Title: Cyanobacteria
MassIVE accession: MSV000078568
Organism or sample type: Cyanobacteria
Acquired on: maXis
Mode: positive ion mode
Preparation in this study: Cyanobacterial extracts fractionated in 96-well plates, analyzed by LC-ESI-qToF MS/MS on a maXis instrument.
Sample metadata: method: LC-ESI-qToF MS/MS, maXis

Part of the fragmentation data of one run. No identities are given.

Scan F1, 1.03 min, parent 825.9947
m/z;Relative intensity
693.9423;1.00
695.9411;0.62
247.8960;0.56
582.1703;0.56
726.7139;0.53
239.0898;0.51
823.1191;0.51
449.9033;0.47
579.9302;0.42
581.9306;0.42
249.9305;0.41
822.0197;0.41
582.9304;0.30

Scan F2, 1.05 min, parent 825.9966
m/z;Relative intensity
245.8950;1.00
693.9385;0.99
583.9318;0.95
823.0043;0.72
287.0195;0.67
695.9373;0.63
585.9409;0.62
262.8797;0.60
442.3124;0.59
823.0735;0.59
337.8943;0.57
469.9254;0.57
584.9057;0.57
270.9457;0.55
265.8954;0.52
384.2340;0.52
711.9617;0.52
694.9454;0.51

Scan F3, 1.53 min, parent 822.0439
m/z;Relative intensity
693.9329;1.00
783.8127;0.87
581.9342;0.85
621.0494;0.85
599.7855;0.69
245.8891;0.58
378.9015;0.56
680.3770;0.54
730.3680;0.54
346.1128;0.52
621.8034;0.52
465.9669;0.51
783.3560;0.51
376.0133;0.49
429.2692;0.49
582.9065;0.49
742.8768;0.49

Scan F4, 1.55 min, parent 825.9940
m/z;Relative intensity
693.9417;1.00
583.9400;0.83
789.9926;0.82
551.0105;0.75
346.9278;0.67
712.7227;0.64
210.9190;0.63
360.8950;0.61
561.2552;0.61
695.9481;0.61
584.9118;0.60
679.0333;0.58
581.9178;0.56
469.9292;0.54
646.8526;0.54
500.8596;0.53
584.9455;0.53
593.9998;0.53

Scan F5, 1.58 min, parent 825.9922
m/z;Relative intensity
693.9380;1.00
583.9161;0.46
229.9241;0.39
691.9130;0.33
599.1962;0.30
703.4190;0.29
467.9253;0.28
545.9586;0.28
526.0240;0.27
673.9490;0.27
359.9129;0.27
676.8831;0.27
265.8961;0.26
209.0821;0.25
457.9474;0.25
675.9412;0.25
504.7106;0.24
544.8199;0.24

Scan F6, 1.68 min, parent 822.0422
m/z;Relative intensity
693.9487;1.00
581.9301;0.97
333.0111;0.65
804.6082;0.54
581.9690;0.53
158.9603;0.51
694.9734;0.51
711.9370;0.48
733.0599;0.48
469.9276;0.47
744.0004;0.47
541.9191;0.46
585.7401;0.46
690.0821;0.46

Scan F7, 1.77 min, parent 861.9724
m/z;Relative intensity
441.2900;1.00
858.0106;0.64
749.9070;0.63
804.6816;0.60
747.8014;0.50
291.2387;0.47
844.4280;0.47
752.7490;0.45
859.9619;0.45
691.3897;0.43
397.1719;0.43
714.2380;0.43
786.9698;0.43
641.3831;0.42
806.8734;0.42
574.9632;0.41
733.8468;0.40
776.3708;0.40

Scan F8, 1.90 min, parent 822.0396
m/z;Relative intensity
693.9861;1.00
563.9698;0.62
443.0213;0.59
598.8555;0.58
336.9083;0.56
713.2600;0.56
693.9451;0.53
538.8585;0.52
577.9879;0.52
527.9933;0.49
581.9328;0.49
758.7507;0.49
330.9517;0.48
470.9335;0.47
419.9489;0.46
694.9349;0.46
248.9161;0.44

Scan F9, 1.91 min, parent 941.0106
m/z;Relative intensity
451.4855;1.00
374.8916;0.96
581.0203;0.85
448.0704;0.83
303.2327;0.81
531.8138;0.81
626.6318;0.78
678.7693;0.76
204.0882;0.74
181.0774;0.70
516.8134;0.65
789.9821;0.59
823.3891;0.59

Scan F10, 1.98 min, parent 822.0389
m/z;Relative intensity
693.9473;1.00
344.8887;0.98
811.2888;0.87
573.8997;0.84
577.9878;0.77
615.9374;0.73
652.7781;0.66
339.0998;0.63
638.8608;0.63
275.1655;0.61
467.9282;0.58
659.1236;0.56
581.9352;0.55
337.8994;0.50

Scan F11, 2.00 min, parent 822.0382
m/z;Relative intensity
581.9265;1.00
695.9285;0.62
693.9362;0.60
469.9146;0.48
470.9289;0.44
741.3755;0.42
761.9275;0.41
402.9833;0.39
706.4889;0.38
570.0825;0.38
574.7866;0.36
263.9009;0.35
378.8784;0.35
583.9306;0.34
694.9487;0.26

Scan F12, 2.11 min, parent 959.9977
m/z;Relative intensity
957.9843;1.00
845.4404;0.21
274.0508;0.19
424.9757;0.18
948.3351;0.18
288.9204;0.17
195.1449;0.16
812.7177;0.16
915.7056;0.16
940.9649;0.16
219.0773;0.15
392.4389;0.15
915.8019;0.15
599.9467;0.14
825.9544;0.14

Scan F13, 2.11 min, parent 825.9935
m/z;Relative intensity
336.8753;1.00
581.9298;0.84
471.9271;0.74
295.8860;0.67
47.9940;0.66
266.9030;0.66
674.9999;0.66
713.9456;0.66
678.9610;0.63
328.9707;0.59
558.7595;0.57
469.9061;0.56
654.8796;0.56
694.9839;0.51
584.9362;0.50
689.9904;0.43
441.3008;0.41
693.9400;0.40

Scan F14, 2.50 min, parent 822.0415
m/z;Relative intensity
581.9396;1.00
693.9500;0.80
739.8752;0.59
676.8676;0.57
582.9211;0.56
457.9857;0.52
592.2601;0.52
268.9356;0.51
720.9014;0.51
367.9115;0.50
414.7490;0.50
170.9688;0.49
480.0938;0.46
530.3002;0.46
625.0582;0.46
743.8483;0.46
561.9046;0.42
566.7565;0.41

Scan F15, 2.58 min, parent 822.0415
m/z;Relative intensity
476.9816;1.00
581.9274;0.88
789.9799;0.87
632.1536;0.81
574.4101;0.79
582.9119;0.75
664.8533;0.75
822.0374;0.75
346.8985;0.73
449.2001;0.73
469.9215;0.73
510.8005;0.73
694.9418;0.73
780.7245;0.73
695.8502;0.69
704.0900;0.69
187.0412;0.67
695.9475;0.62

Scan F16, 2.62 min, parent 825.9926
m/z;Relative intensity
792.8710;1.00
310.9992;0.90
693.9569;0.90
372.9906;0.74
312.8972;0.68
353.0449;0.66
581.9530;0.66
673.9408;0.66
701.7790;0.66
695.9395;0.63
212.9240;0.59
583.9502;0.59
644.9011;0.57
337.8990;0.56
595.7478;0.56
694.9529;0.56
823.0046;0.56
383.2645;0.54

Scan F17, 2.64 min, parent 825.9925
m/z;Relative intensity
693.9543;1.00
582.9022;0.82
581.9338;0.62
337.8879;0.61
564.9437;0.50
583.9789;0.50
694.9392;0.50
469.9077;0.49
508.9355;0.49
386.8531;0.47
822.0656;0.47
380.9226;0.46
594.7426;0.46
463.9462;0.45
360.8802;0.44
534.8976;0.44
684.6041;0.44
558.8820;0.43

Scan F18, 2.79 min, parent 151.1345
m/z;Relative intensity
151.1315;1.00
135.1010;0.63
134.0976;0.59
120.0787;0.49
135.1236;0.33
92.0569;0.27
107.0699;0.27
114.0942;0.25
122.0913;0.24
132.0032;0.24
132.0736;0.20
149.0266;0.20
106.0633;0.20
121.0218;0.20
136.1060;0.19

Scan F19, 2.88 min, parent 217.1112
m/z;Relative intensity
215.0868;1.00
215.1222;0.46
200.1525;0.44
128.0694;0.38
196.1384;0.36
106.9670;0.34
201.1109;0.33
121.1071;0.30
174.9861;0.29
200.0005;0.29
140.1099;0.28
58.0114;0.27
154.1324;0.26
127.9620;0.25
131.9592;0.25
215.1657;0.21

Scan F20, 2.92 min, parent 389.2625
m/z;Relative intensity
374.6869;1.00
387.2309;0.99
373.1861;0.87
328.1479;0.83
325.2667;0.80
177.1067;0.79
149.0169;0.77
271.0575;0.74
387.0248;0.71
243.1878;0.64
133.0979;0.61
347.2464;0.60
371.0555;0.60
256.1162;0.59
386.2383;0.59
167.0287;0.56
362.0753;0.56
279.1606;0.54

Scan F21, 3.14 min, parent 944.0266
m/z;Relative intensity
860.8998;1.00
129.9891;0.96
175.0307;0.86
627.8311;0.79
856.4213;0.77
767.3348;0.74
731.9808;0.67
922.1338;0.67
507.2744;0.63
939.4370;0.63
107.9674;0.61
432.0187;0.61
740.9673;0.61
766.9160;0.61
810.2835;0.61

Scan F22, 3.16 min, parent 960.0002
m/z;Relative intensity
957.9863;1.00
135.0002;0.77
695.2389;0.46
134.9822;0.40
852.7617;0.39
519.8880;0.38
808.9638;0.38
709.8496;0.36
892.1359;0.36
175.9533;0.35
890.2883;0.35
418.9937;0.34
857.9357;0.34
870.7955;0.34
906.8060;0.34
210.0696;0.33
299.0221;0.33

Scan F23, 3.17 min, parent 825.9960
m/z;Relative intensity
746.8942;1.00
270.9751;0.77
655.9678;0.77
700.8015;0.75
817.8006;0.75
562.9333;0.72
817.5616;0.72
449.9116;0.67
730.7589;0.67
639.8902;0.64
740.9020;0.64
469.9191;0.63
693.9481;0.63
470.9059;0.59
650.0333;0.59
217.0754;0.56
321.9297;0.55
542.1508;0.55

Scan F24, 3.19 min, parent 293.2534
m/z;Relative intensity
160.1317;1.00
273.2155;0.38
274.2168;0.18
161.1350;0.17
158.1279;0.11
173.1374;0.10
158.9638;0.10
233.9298;0.09
159.1179;0.09
117.9938;0.09
235.1336;0.09
157.0063;0.08
158.1079;0.08
179.1378;0.08
97.9881;0.08
117.0873;0.08
140.1096;0.08
271.9488;0.08

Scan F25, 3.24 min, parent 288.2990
m/z;Relative intensity
273.2160;1.00
286.3083;0.96
183.0673;0.79
160.0229;0.70
103.9565;0.47
134.1212;0.47
140.1096;0.43
286.0918;0.43
176.9366;0.42
201.0834;0.42
214.1474;0.37
247.0870;0.37
286.2062;0.36
204.0019;0.36
242.1166;0.36
130.1569;0.35
190.0928;0.34
282.8796;0.33

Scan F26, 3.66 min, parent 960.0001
m/z;Relative intensity
957.9896;1.00
129.0514;0.58
786.7888;0.58
158.9849;0.55
419.0141;0.51
508.9832;0.51
864.4590;0.51
806.7353;0.46
883.8220;0.46
226.9518;0.45
759.6967;0.45
940.1931;0.45
872.3171;0.44
934.1375;0.42
407.9108;0.40
158.9573;0.39
702.7152;0.39
351.9974;0.38

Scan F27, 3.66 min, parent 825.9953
m/z;Relative intensity
693.9485;1.00
581.9487;0.51
435.4003;0.44
546.9991;0.44
673.9487;0.39
612.8771;0.37
492.3393;0.36
611.1098;0.36
393.9016;0.35
611.9261;0.35
730.7373;0.34
317.8934;0.33
583.9337;0.32
659.7501;0.31
790.4716;0.31
299.9244;0.31
455.1652;0.30
695.9630;0.28

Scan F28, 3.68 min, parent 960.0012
m/z;Relative intensity
957.9847;1.00
226.9427;0.41
926.8044;0.26
159.9675;0.23
448.1699;0.23
598.7803;0.22
832.7385;0.21
703.9817;0.21
872.7225;0.21
909.7085;0.20
658.3297;0.19
857.8656;0.19
871.4179;0.18
881.6578;0.18
706.0160;0.18
891.8920;0.18

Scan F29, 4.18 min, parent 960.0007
m/z;Relative intensity
957.9963;1.00
538.7829;0.77
135.0008;0.74
940.9988;0.73
264.0813;0.70
816.7142;0.69
158.0204;0.66
255.0912;0.62
941.4751;0.62
566.8260;0.61
913.1154;0.58
570.7653;0.56
823.7358;0.55
846.8793;0.52
252.9598;0.51
869.6216;0.47
724.7892;0.45

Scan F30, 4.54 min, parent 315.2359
m/z;Relative intensity
313.2026;1.00
256.9316;0.66
153.1282;0.63
255.1674;0.62
313.2402;0.60
107.0306;0.59
275.9673;0.59
258.9803;0.57
113.0590;0.55
281.2495;0.49
257.0496;0.48
268.0120;0.48
171.1140;0.47
121.9185;0.44
275.1249;0.44
266.9347;0.42
286.9239;0.42
296.2892;0.42
